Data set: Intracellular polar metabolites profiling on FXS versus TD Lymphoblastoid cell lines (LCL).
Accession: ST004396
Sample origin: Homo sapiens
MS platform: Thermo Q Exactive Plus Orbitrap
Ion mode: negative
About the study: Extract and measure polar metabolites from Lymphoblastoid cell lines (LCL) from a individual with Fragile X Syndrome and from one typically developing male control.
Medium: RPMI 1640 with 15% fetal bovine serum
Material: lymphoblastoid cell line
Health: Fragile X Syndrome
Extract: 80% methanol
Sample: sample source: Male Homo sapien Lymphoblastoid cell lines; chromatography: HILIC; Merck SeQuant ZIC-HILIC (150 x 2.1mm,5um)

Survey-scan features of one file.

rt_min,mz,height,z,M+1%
15.71,119.060,4.1e4,-,-
15.73,176.057,5.9e4,-,-
15.73,196.062,4.9e4,-,-
15.73,217.073,4.8e4,-,-
15.73,72.992,4.5e4,-,-
15.73,239.105,4.3e4,-,-
15.73,218.068,4.2e4,-,-
15.73,156.056,4.1e4,-,-
15.76,84.008,4.1e5,-,-
15.78,122.031,6.9e4,-,-
15.78,104.024,4.4e4,-,-
15.78,129.029,4.3e4,-,-
15.85,157.116,5.2e4,-,-
15.88,213.078,4.5e4,-,-
15.90,91.029,3.1e5,-,-
15.98,115.039,3.1e5,-,-
16.00,131.035,4.1e5,-,-
16.00,138.066,1.3e5,-,-
16.00,104.024,5.2e4,-,-
16.00,148.061,5.1e4,-,-
16.00,164.057,4.7e4,-,-
16.00,97.003,4.5e4,-,-
16.00,169.051,4.2e4,-,-
16.00,115.014,3.9e4,-,-
16.05,71.012,1.4e5,-,-
16.05,196.062,5.8e4,-,-
16.05,211.073,4.7e4,-,-
16.05,156.056,4.1e4,-,-
16.05,172.970,4.0e4,-,-
16.07,73.028,3.0e5,-,-
16.07,129.055,2.3e5,-,-
16.07,115.919,3.7e4,-,-
16.10,157.116,4.7e4,-,-
16.17,138.066,1.0e5,-,-
16.17,162.078,7.0e4,-,-
16.17,147.030,6.3e4,-,-
16.17,132.019,6.0e4,-,-
16.17,196.062,5.8e4,-,-
16.17,200.057,5.5e4,-,-
16.17,135.067,5.1e4,-,-
16.17,115.014,4.5e4,-,-
16.17,164.065,4.1e4,-,-
16.17,176.082,3.9e4,-,-
16.17,211.073,3.9e4,-,-
16.17,89.013,3.7e4,-,-
16.17,148.062,3.7e4,-,-
16.19,158.892,4.0e4,-,-
16.22,119.060,4.9e4,-,-
16.22,151.061,4.9e4,-,-
16.22,203.093,4.5e4,-,-
16.22,76.003,4.2e4,-,-
16.22,182.056,4.1e4,-,-
16.22,164.057,4.0e4,-,-
16.24,94.003,1.5e5,-,-
16.24,164.082,5.5e4,-,-
16.24,123.030,5.2e4,-,-
16.24,155.045,4.4e4,-,-
16.29,84.008,4.1e5,-,-
16.29,157.129,4.4e4,-,-
16.34,91.029,3.4e5,-,-
16.36,224.916,6.5e4,-,-
